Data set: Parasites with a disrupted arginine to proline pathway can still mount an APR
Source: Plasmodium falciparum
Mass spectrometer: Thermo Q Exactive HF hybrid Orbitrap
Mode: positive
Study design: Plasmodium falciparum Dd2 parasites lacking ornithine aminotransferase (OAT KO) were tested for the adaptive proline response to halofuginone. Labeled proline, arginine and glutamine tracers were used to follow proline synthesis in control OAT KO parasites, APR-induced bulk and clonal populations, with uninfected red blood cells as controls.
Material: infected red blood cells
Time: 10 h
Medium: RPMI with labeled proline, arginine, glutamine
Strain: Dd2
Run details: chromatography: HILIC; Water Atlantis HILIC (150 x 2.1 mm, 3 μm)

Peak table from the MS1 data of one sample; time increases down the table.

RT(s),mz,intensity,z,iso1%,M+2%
349,124.087,3.1e6,-,-,-
349,316.320,2.7e6,-,-,-
350,172.133,7.0e5,-,-,-
350,732.552,2.1e6,1,41,10
350,762.526,1.0e6,1,41,6
350,272.294,5.5e5,1,16,-
350,163.133,5.4e5,-,-,-
350,100.076,3.2e6,-,-,-
350,172.133,7.5e5,-,-,-
350,195.088,5.8e5,-,-,-
350,730.537,5.6e5,1,47,-
350,760.510,4.7e5,-,-,-
351,158.027,2.1e6,-,-,-
351,141.958,1.3e6,-,-,-
351,141.000,8.1e5,-,-,-
351,197.173,5.4e5,-,-,-
351,98.512,4.3e5,-,-,-
351,316.320,3.7e6,-,-,-
351,100.075,3.5e6,-,-,-
351,182.985,1.8e6,-,-,-
351,172.956,4.6e5,-,-,-
352,158.027,2.2e6,-,-,-
353,100.075,3.5e6,-,-,-
353,358.367,2.5e6,1,24,3
353,340.393,1.2e6,1,24,-
353,388.253,6.3e5,1,18,-
353,244.263,2.2e6,1,16,2
353,163.133,5.6e5,-,-,-
353,158.027,1.9e6,-,-,-
354,198.128,1.0e6,1,17,-
355,182.985,1.6e6,-,-,-
355,112.050,6.0e5,-,-,-
355,195.088,5.4e5,-,-,-
355,330.336,4.3e5,1,24,-
355,100.075,3.7e6,-,-,-
355,330.299,7.7e5,1,22,-
355,242.284,5.9e5,1,20,-
355,615.453,7.0e5,2,67,-
355,182.985,1.6e6,-,-,-
355,258.279,5.0e5,1,18,-
356,100.075,3.5e6,-,-,-
357,312.362,1.2e6,1,21,4
357,304.284,5.6e5,1,18,-
357,186.221,3.1e6,-,-,-
357,228.268,7.8e5,1,18,-
357,172.133,7.1e5,-,-,-
357,302.305,1.7e6,1,18,2
358,634.406,4.1e5,1,39,-
358,197.173,5.5e5,1,7,-
358,130.159,3.0e6,-,-,-
358,202.216,7.8e5,1,15,-
358,195.088,5.8e5,-,-,-
359,194.154,4.4e5,1,15,-
359,100.075,3.8e6,-,-,-
359,182.985,1.3e6,1,8,-
359,118.065,8.3e5,-,-,-
359,141.000,8.4e5,-,-,-
360,158.027,2.2e6,-,-,-
360,118.065,8.0e5,-,-,-
360,231.116,6.0e5,-,-,-
361,158.027,2.0e6,-,-,-
361,608.392,7.7e5,1,34,8
361,74.096,5.8e5,-,-,-
361,197.173,5.4e5,-,-,-
361,124.087,2.7e6,-,-,-
361,284.331,1.1e6,-,-,-
361,230.247,9.4e5,1,15,-
361,402.357,3.9e5,-,-,-
362,244.263,1.6e6,-,-,-
362,217.154,6.2e5,-,-,-
362,195.088,5.7e5,1,11,-
362,141.000,7.0e5,-,-,-
362,163.133,6.0e5,-,-,-
362,637.467,5.9e5,2,70,-
362,100.076,3.6e6,-,-,-
363,118.065,8.7e5,-,-,-
363,112.050,2.4e6,-,-,-
363,182.985,1.2e6,1,6,-
364,746.568,6.5e5,1,42,11
364,768.550,5.0e5,1,45,10
365,558.318,1.1e6,1,29,6
365,199.189,6.8e5,-,-,-
366,509.160,5.5e5,1,17,-
366,124.087,2.7e6,-,-,-
366,556.302,6.4e5,1,34,-
366,554.287,4.8e5,1,37,-
366,194.154,4.3e5,-,-,-
366,100.075,3.7e6,-,-,-
366,266.074,3.1e6,1,10,2
366,487.178,2.5e6,1,25,3
366,74.096,6.4e5,-,-,-
366,203.139,4.9e5,-,-,-
367,158.027,2.2e6,-,-,-
367,530.287,2.6e6,1,28,4
367,432.279,5.1e5,1,19,4
367,100.075,3.6e6,-,-,-
367,163.133,5.5e5,-,-,-
368,158.027,2.0e6,-,-,-
368,508.303,8.0e5,1,26,3
368,172.133,6.1e5,-,-,-
368,74.096,5.6e5,-,-,-
369,124.087,2.5e6,-,-,-
369,100.075,3.6e6,-,-,-
369,141.000,6.6e5,-,-,-
369,659.480,4.3e5,2,86,-
370,203.139,1.3e6,-,-,-
370,187.225,2.8e6,-,-,-
370,141.000,6.7e5,-,-,-
371,365.104,3.9e5,1,18,-
371,124.087,2.4e6,-,-,-
371,197.173,5.1e5,-,-,-
371,194.154,4.6e5,-,-,-
371,100.075,3.7e6,-,-,-
371,228.098,6.9e5,-,-,-
371,163.133,5.5e5,-,-,-
372,187.225,2.4e6,-,-,-
372,74.096,5.6e5,-,-,-
373,228.098,1.2e6,1,12,-
373,144.982,6.3e5,-,-,-
373,455.188,2.8e6,1,19,3
373,250.079,1.3e6,1,10,-
373,74.096,5.4e5,-,-,-
373,141.000,7.2e5,-,-,-
374,124.087,2.2e6,-,-,-
374,144.982,1.5e6,-,-,-
374,228.098,1.1e6,-,-,-
374,100.075,3.6e6,-,-,-
375,194.154,4.1e5,-,-,-
375,118.065,7.8e5,-,-,-
375,144.982,3.4e6,-,-,-
375,194.115,5.3e5,-,-,-
375,74.096,6.2e5,-,-,-
375,172.133,5.5e5,-,-,-
376,100.075,3.6e6,-,-,-
376,681.492,3.9e5,2,67,-
376,369.383,6.2e5,1,25,-
376,187.225,2.3e6,-,-,-
377,146.980,1.7e6,-,-,-
377,127.073,5.8e5,-,-,-
378,130.159,3.1e6,-,-,-
378,194.115,6.3e5,-,-,-
378,170.081,4.6e5,-,-,-
378,158.027,2.1e6,-,-,-
378,118.065,7.8e5,-,-,-
379,194.154,3.9e5,-,-,-
380,235.180,2.1e6,1,14,-
380,100.075,3.6e6,1,6,-
380,124.087,2.5e6,-,-,-
380,127.073,7.0e5,-,-,-
380,163.133,5.7e5,-,-,-
380,197.173,5.4e5,-,-,-
380,194.154,3.9e5,-,-,-
381,130.159,2.0e6,-,-,-
381,172.133,4.6e5,-,-,-
381,74.096,6.0e5,-,-,-
382,216.085,1.4e6,-,-,-
382,124.087,2.3e6,-,-,-
382,100.075,3.6e6,-,-,-
382,187.225,1.9e6,-,-,-
382,236.114,6.4e5,-,-,-
382,194.115,6.4e5,-,-,-
383,158.027,1.6e6,-,-,-
383,197.173,4.9e5,-,-,-
383,194.154,4.0e5,-,-,-
383,74.096,5.9e5,-,-,-
383,163.133,5.1e5,-,-,-
384,163.133,5.5e5,-,-,-
384,141.000,6.5e5,-,-,-
385,194.115,6.2e5,-,-,-
385,197.173,5.2e5,-,-,-
385,100.075,3.6e6,-,-,-
385,172.133,5.0e5,-,-,-
385,203.052,6.4e5,-,-,-
385,163.133,5.8e5,-,-,-
385,251.175,4.3e5,1,17,-
385,194.154,4.0e5,-,-,-
386,187.225,1.8e6,-,-,-
386,165.113,9.6e5,-,-,-
386,141.000,6.3e5,-,-,-
386,100.075,3.3e6,-,-,-
386,158.027,1.9e6,-,-,-
386,144.982,1.5e6,-,-,-
386,216.085,1.2e6,-,-,-
387,130.159,1.5e6,-,-,-
387,74.096,6.2e5,-,-,-
387,124.087,2.3e6,-,-,-
387,172.133,4.5e5,-,-,-
388,203.052,1.0e6,1,7,-
389,163.133,5.1e5,-,-,-
389,100.075,3.6e6,-,-,-
389,144.982,3.0e6,-,-,-
389,146.980,1.3e6,-,-,-
389,293.084,7.1e5,1,11,-
389,141.000,6.2e5,-,-,-
389,194.115,6.0e5,-,-,-
389,194.154,4.0e5,-,-,-
390,158.027,1.8e6,-,-,-
390,141.000,6.7e5,-,-,-
391,143.118,7.1e5,-,-,-
391,124.087,3.0e6,-,-,-
392,165.113,1.3e6,-,-,-
392,197.173,5.8e5,-,-,-
392,102.128,5.3e5,-,-,-
392,171.149,4.7e5,-,-,-
392,195.036,2.7e6,-,-,-
392,385.378,1.1e6,1,24,3
392,172.133,4.7e5,-,-,-
392,194.154,4.0e5,-,-,-
392,100.075,3.6e6,-,-,-
392,124.087,3.2e6,-,-,-
392,156.138,5.5e5,-,-,-
393,158.027,1.9e6,-,-,-
393,216.085,1.3e6,-,-,-
393,141.000,7.4e5,-,-,-
393,100.075,3.6e6,1,6,-
393,187.225,1.7e6,-,-,-
393,144.982,1.4e6,-,-,-
393,163.133,6.2e5,1,9,-
393,124.087,3.7e6,-,-,-
393,195.036,3.4e6,1,6,-
393,165.113,1.4e6,-,-,-
393,130.159,1.2e6,-,-,-
393,156.138,6.5e5,1,11,-
393,171.149,6.3e5,-,-,-
394,194.115,5.8e5,-,-,-
394,197.173,4.8e5,-,-,-
394,194.154,4.1e5,-,-,-
394,143.118,8.1e5,-,-,-
394,100.076,3.5e6,-,-,-
395,100.075,3.5e6,-,-,-
395,195.036,3.4e6,-,-,-
395,171.149,6.3e5,-,-,-
395,102.128,5.2e5,-,-,-
395,130.159,1.1e6,-,-,-
395,74.096,7.2e5,-,-,-
396,116.107,4.8e5,-,-,-
396,158.027,2.0e6,-,-,-
396,141.000,6.9e5,-,-,-
396,187.225,1.5e6,-,-,-
396,144.982,1.2e6,-,-,-
397,100.112,6.6e5,1,7,-
397,101.071,9.2e5,1,5,-
397,146.980,5.5e5,-,-,-
397,172.133,4.4e5,-,-,-
397,100.075,3.2e6,-,-,-
397,171.149,5.4e5,-,-,-
398,74.096,8.8e5,-,-,-
398,124.087,3.6e6,-,-,-
399,102.128,5.8e5,-,-,-
399,792.588,4.0e5,1,46,-
399,100.076,2.9e6,-,-,-
400,766.572,1.8e6,1,51,-
400,794.604,7.0e5,1,50,-
400,102.128,1.1e6,-,-,-
400,187.225,1.1e6,-,-,-
400,796.619,4.2e5,1,45,11
401,114.066,4.6e5,1,7,-
401,796.583,1.2e6,-,-,-
401,86.950,4.5e5,-,-,-
401,770.605,3.8e5,1,60,-
401,86.951,6.2e5,-,-,-
401,143.118,6.0e5,-,-,-
401,772.619,4.2e5,1,52,-
402,124.087,2.8e6,-,-,-
402,140.143,5.8e5,-,-,-
402,797.586,5.7e5,-,-,-
402,795.571,4.0e5,-,-,-
402,87.062,4.2e5,-,-,-
402,205.097,5.6e5,1,18,-
403,102.128,2.2e6,1,7,-
403,87.398,1.3e6,-,-,-
403,768.588,1.2e6,1,44,-
403,86.950,8.8e5,-,-,-
403,794.567,8.4e5,-,-,-
403,798.599,4.8e5,-,-,-
403,87.734,6.1e5,-,-,-
403,140.143,6.0e5,-,-,-
403,158.027,1.1e6,-,-,-
404,87.622,2.5e6,-,-,-
404,744.589,2.4e6,1,52,-
404,742.573,1.1e6,1,59,-
404,778.536,5.4e5,-,-,-
404,768.552,4.9e5,-,-,-
404,87.622,2.6e6,-,-,-
404,87.398,2.3e6,-,-,-
404,87.734,1.2e6,-,-,-
404,87.510,1.1e6,-,-,-
404,87.735,7.2e5,-,-,-
404,197.151,6.9e5,2,13,-
404,87.511,6.8e5,-,-,-
404,196.648,6.1e5,1,15,-
404,196.650,4.5e5,1,21,-
404,87.399,1.3e6,-,-,-
404,87.175,1.0e6,-,-,-
404,87.286,4.9e5,-,-,-
404,197.154,4.0e5,2,23,-
405,428.372,1.7e6,1,24,5
405,87.623,1.2e6,-,-,-
405,730.573,1.1e6,1,47,11
405,87.174,1.1e6,-,-,-
405,84.508,3.0e6,-,-,-
405,86.065,4.7e5,-,-,-
405,770.567,1.1e6,-,-,-
406,190.144,1.9e6,-,-,-
407,84.619,3.7e6,-,-,-
407,190.395,1.0e6,-,-,-
407,84.731,8.7e5,-,-,-
407,84.731,8.0e5,-,-,-
407,190.397,7.6e5,-,-,-
407,771.570,6.4e5,-,-,-
407,84.619,2.8e6,-,-,-
407,190.145,2.2e6,2,12,-
407,190.146,1.7e6,2,15,-
407,748.573,1.0e6,-,-,-
407,189.640,5.1e5,-,-,-
407,189.643,3.8e5,-,-,-
407,84.284,1.9e6,-,-,-
408,158.027,1.6e6,-,-,-
408,763.600,3.6e6,1,33,-
408,84.509,3.5e6,-,-,-
408,84.620,1.8e6,-,-,-
408,84.284,1.7e6,-,-,-
408,84.285,1.1e6,-,-,-
408,760.614,1.1e6,1,47,-
409,760.634,5.9e5,-,-,-
409,186.221,3.4e6,-,-,-
409,184.073,3.0e6,-,-,-
409,82.950,6.1e5,-,-,-
409,84.060,4.0e5,-,-,-
409,82.951,3.8e5,-,-,-
409,744.552,3.2e6,1,49,-
410,196.169,2.4e6,-,-,-
410,84.508,2.3e6,-,-,-
410,81.618,1.6e6,-,-,-
410,81.617,2.5e6,-,-,-
410,81.393,1.7e6,-,-,-
410,754.534,1.5e6,1,53,-
410,81.394,1.2e6,-,-,-
410,81.729,1.0e6,-,-,-
410,742.536,8.4e5,1,55,-
410,81.729,7.5e5,-,-,-
410,81.505,7.3e5,-,-,-
410,183.640,5.9e5,2,12,-
410,81.505,5.8e5,-,-,-
410,183.643,5.1e5,2,14,-
410,183.136,4.6e5,-,-,-
411,158.027,1.5e6,-,-,-
411,198.185,3.6e6,-,-,-
411,763.599,1.3e6,-,-,-
411,718.536,3.5e6,1,44,-
411,81.617,2.2e6,-,-,-
411,81.618,1.1e6,-,-,-
411,258.169,5.2e5,1,15,-
412,728.520,2.3e6,1,39,-
412,124.087,2.3e6,-,-,-
412,101.071,6.5e5,-,-,-
412,774.563,6.4e5,-,-,-
412,702.505,6.2e5,-,-,-
412,78.503,5.5e5,-,-,-
412,78.503,3.9e5,-,-,-
412,216.085,1.0e6,-,-,-
412,763.601,9.7e5,-,-,-
413,74.096,5.3e5,-,-,-
413,726.503,5.3e5,-,-,-
413,81.618,4.9e5,-,-,-
413,174.136,2.7e6,-,-,-
413,196.169,3.1e6,-,-,-
413,124.087,2.7e6,1,7,-
413,81.617,5.1e5,-,-,-
414,173.130,8.0e5,-,-,-
414,84.509,6.2e5,-,-,-
414,692.521,1.2e6,1,43,10
414,166.086,8.2e5,-,-,-
414,100.075,2.8e6,-,-,-
414,138.127,1.5e6,-,-,-
414,776.578,1.1e6,-,-,-
414,778.594,7.3e5,1,54,-
414,130.159,4.5e5,-,-,-
414,690.505,3.8e5,1,44,-
415,124.087,2.6e6,-,-,-
415,127.125,1.2e6,-,-,-
415,74.096,6.1e5,-,-,-
415,678.505,2.1e6,1,39,8
415,166.086,1.3e6,1,8,-
415,676.489,5.6e5,1,44,-
415,777.581,4.7e5,-,-,-
415,144.982,4.4e5,-,-,-
415,101.071,9.0e5,-,-,-
415,129.134,5.8e5,-,-,-
416,158.027,1.8e6,-,-,-
416,141.000,6.5e5,1,8,7
416,118.065,6.3e5,-,-,-
416,173.130,3.8e6,-,-,-
416,127.125,1.4e6,1,10,-
416,218.100,6.0e5,1,9,-
417,139.131,6.7e5,-,-,-
418,187.225,7.6e5,-,-,-
418,163.133,5.6e5,-,-,-
419,100.075,2.7e6,-,-,-
419,84.508,5.5e5,-,-,-
